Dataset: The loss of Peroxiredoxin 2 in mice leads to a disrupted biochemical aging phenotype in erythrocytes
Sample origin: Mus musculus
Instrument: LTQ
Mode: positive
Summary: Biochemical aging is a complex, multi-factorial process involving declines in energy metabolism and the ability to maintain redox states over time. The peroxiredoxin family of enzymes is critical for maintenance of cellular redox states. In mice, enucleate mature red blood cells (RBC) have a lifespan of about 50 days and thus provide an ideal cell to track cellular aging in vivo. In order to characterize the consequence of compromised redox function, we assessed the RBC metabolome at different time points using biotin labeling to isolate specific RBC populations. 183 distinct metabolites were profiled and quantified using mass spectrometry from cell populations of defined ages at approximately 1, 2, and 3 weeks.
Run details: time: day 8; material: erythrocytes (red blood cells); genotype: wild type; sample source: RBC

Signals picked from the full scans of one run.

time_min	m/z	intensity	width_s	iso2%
5.34	500.2	2.2e4	8	-
5.34	544.2	2.1e4	2	-
5.34	827.5	1.9e4	5	-
5.34	904.4	1.8e4	5	-
5.35	383.2	7.6e4	3	-
5.35	807.0	6.6e4	2	-
5.35	427.2	6.4e4	3	-
5.35	804.2	6.1e4	2	-
5.35	756.5	6.0e4	2	-
5.35	432.4	5.4e4	4	-
5.35	425.4	5.1e4	6	-
5.35	823.5	5.1e4	3	-
5.35	820.6	5.1e4	3	-
5.35	409.1	4.3e4	7	-
5.35	758.8	4.3e4	4	-
5.35	393.1	4.3e4	2	-
5.35	496.1	4.0e4	6	-
5.35	850.5	3.7e4	3	-
5.35	663.2	3.6e4	2	-
5.35	269.2	3.4e4	3	-
5.35	801.5	3.4e4	3	-
5.35	800.5	3.1e4	7	-
5.35	726.5	3.0e4	4	-
5.35	796.1	2.8e4	3	-
5.35	159.2	2.6e4	23	-
5.35	542.2	2.6e4	4	-
5.35	537.4	2.6e4	7	-
5.35	240.2	2.6e4	16	-
5.35	507.2	2.5e4	8	-
5.35	842.5	2.4e4	4	-
5.35	660.3	2.0e4	3	-
5.35	685.8	2.0e4	3	-
5.35	716.1	1.9e4	4	-
5.35	515.4	1.8e4	5	-
5.35	747.7	1.7e4	3	-
5.35	560.1	1.7e4	4	-
5.35	601.2	1.3e4	7	-
5.36	378.2	6.4e4	4	-
5.36	456.1	4.4e4	2	-
5.36	461.9	3.5e4	3	-
5.36	813.3	3.2e4	3	-
5.36	461.3	2.9e4	3	-
5.36	797.5	2.9e4	3	-
5.36	846.4	2.2e4	2	-
5.36	610.1	2.2e4	6	-
5.36	776.6	2.2e4	2	-
5.36	131.2	1.9e4	14	-
5.36	740.1	1.9e4	2	-
5.36	725.5	1.7e4	4	-
5.36	531.4	1.6e4	4	-
5.36	602.5	1.6e4	5	-
5.36	819.5	1.3e4	5	-
5.36	785.5	5.3e4	3	-
5.36	822.6	4.7e4	4	-
5.36	437.4	4.6e4	3	-
5.36	317.2	4.4e4	6	-
5.36	646.3	4.1e4	1	-
5.36	831.7	3.9e4	4	-
5.36	825.0	3.8e4	5	-
5.36	645.4	3.1e4	3	-
5.36	443.4	3.0e4	11	-
5.36	495.0	2.6e4	5	-
5.36	623.9	2.3e4	2	-
5.36	581.5	1.9e4	3	-
5.36	749.6	1.8e4	2	-
5.36	564.5	1.8e4	4	-
5.36	680.2	1.6e4	6	-
5.37	385.4	7.0e4	4	-
5.37	343.3	5.2e4	4	-
5.37	808.6	4.8e4	4	-
5.37	826.6	3.8e4	6	-
5.37	807.5	3.5e4	6	-
5.37	688.7	3.4e4	6	-
5.37	349.3	3.3e4	5	-
5.37	668.7	3.0e4	3	-
5.37	700.5	2.8e4	10	-
5.37	638.6	2.6e4	4	-
5.37	664.1	2.4e4	3	-
5.37	911.7	2.4e4	2	-
5.37	596.2	2.3e4	4	-
5.37	481.3	2.3e4	10	-
5.37	594.8	2.0e4	4	-
5.37	250.4	1.9e4	4	-
5.37	734.7	1.9e4	2	-
5.37	613.4	1.5e4	5	-
5.38	271.2	6.2e4	3	-
5.38	303.3	6.1e4	2	-
5.38	309.3	5.6e4	3	-
5.38	289.2	5.4e4	4	-
5.38	664.5	3.1e4	3	-
5.38	351.2	3.0e4	4	-
5.38	459.3	2.8e4	3	-
5.38	701.3	2.7e4	7	-
5.38	561.6	2.1e4	3	-
5.38	888.4	1.8e4	4	-
5.38	226.4	1.5e4	3	-
5.38	193.1	1.5e4	4	-
5.38	612.6	1.3e4	4	-
5.38	300.2	5.9e4	10	-
5.38	519.5	4.4e4	4	-
5.38	805.7	3.2e4	8	-
5.38	633.5	2.4e4	4	-
5.38	532.3	2.2e4	3	-
5.38	801.8	2.0e4	2	-
5.38	586.3	2.0e4	3	-
5.38	592.0	1.9e4	2	-
5.38	604.7	1.8e4	4	-
5.38	877.1	1.7e4	3	-
5.38	730.4	1.7e4	4	-
5.38	494.5	1.6e4	4	-
5.39	301.2	7.0e4	7	-
5.39	814.5	6.5e4	10	-
5.39	717.6	3.4e4	2	-
5.39	424.3	3.3e4	3	-
5.39	493.4	3.0e4	4	-
5.39	759.5	2.7e4	6	-
5.39	446.4	2.7e4	13	-
5.39	700.1	2.6e4	5	-
5.39	282.3	2.4e4	15	-
5.39	621.7	2.4e4	3	-
5.39	577.4	2.3e4	15	-
5.39	708.3	2.1e4	4	-
5.39	578.5	2.0e4	2	-
5.39	249.3	1.4e4	5	-
5.40	264.0	6.0e4	2	-
5.40	466.1	3.3e4	7	-
5.40	662.7	3.1e4	7	-
5.40	491.4	2.6e4	5	-
5.40	572.1	2.4e4	6	-
5.40	902.5	1.9e4	2	-
5.40	720.5	7.2e4	7	-
5.40	357.2	6.3e4	2	-
5.40	234.1	5.1e4	32	-
5.40	388.2	3.2e4	8	-
5.40	843.5	3.1e4	3	-
5.40	784.0	2.4e4	3	-
5.40	467.4	2.4e4	3	-
5.40	446.1	2.4e4	7	-
5.40	821.5	1.9e4	7	-
5.40	639.5	1.8e4	2	-
5.41	832.4	7.5e4	8	-
5.41	533.6	4.4e4	4	-
5.41	747.0	3.9e4	3	-
5.41	771.7	2.6e4	4	-
5.41	667.5	2.2e4	2	-
5.41	220.2	1.7e4	3	-
5.41	137.1	1.5e4	3	-
5.42	316.1	6.8e4	7	-
5.42	488.2	5.5e4	3	-
5.42	534.3	5.0e4	3	-
5.42	732.2	3.5e4	7	-
5.42	496.9	2.9e4	3	-
5.42	664.0	2.2e4	4	-
5.42	570.2	2.2e4	2	-
5.42	487.0	2.1e4	4	-
5.42	589.8	1.9e4	7	-
5.42	634.2	7.1e4	6	-
5.42	314.1	4.8e4	5	-
5.42	133.1	3.3e4	14	-
5.42	490.2	3.0e4	5	-
5.42	374.1	2.4e4	17	-
5.42	783.2	2.1e4	3	-
5.42	863.5	2.0e4	5	-
5.42	648.0	1.7e4	3	-
5.42	873.6	1.2e4	6	-
5.43	263.3	6.8e4	1	-
5.43	512.2	6.2e4	4	-
5.43	449.6	6.1e4	4	-
5.43	285.2	5.1e4	3	-
5.43	568.4	4.5e4	4	-
5.43	750.6	2.9e4	3	-
5.43	696.6	2.6e4	4	-
5.43	514.2	2.4e4	5	-
5.43	539.0	2.2e4	2	-
5.44	438.3	6.5e4	2	-
5.44	476.3	4.7e4	2	-
5.44	523.4	3.7e4	4	-
5.44	100.2	2.7e4	17	-
5.44	600.3	2.4e4	4	-
5.44	561.4	2.1e4	13	-
5.44	536.1	2.1e4	4	-
5.44	710.7	2.0e4	5	-
5.44	706.7	1.7e4	2	-
5.44	870.7	1.6e4	3	-
5.44	456.1	6.6e4	3	-
5.44	457.2	6.3e4	2	-
5.44	460.3	4.8e4	3	-
5.44	455.2	4.6e4	11	-
5.44	422.1	4.0e4	2	-
5.44	805.3	3.7e4	2	-
5.44	830.2	2.6e4	8	-
5.44	674.3	1.4e4	4	-
5.45	435.5	6.6e4	4	-
5.45	766.4	6.3e4	2	-
5.45	637.3	6.2e4	3	-
5.45	432.4	6.2e4	8	-
5.45	554.2	5.9e4	2	-
5.45	283.2	4.5e4	6	-
5.45	855.5	4.3e4	3	-
5.45	851.6	2.9e4	9	-
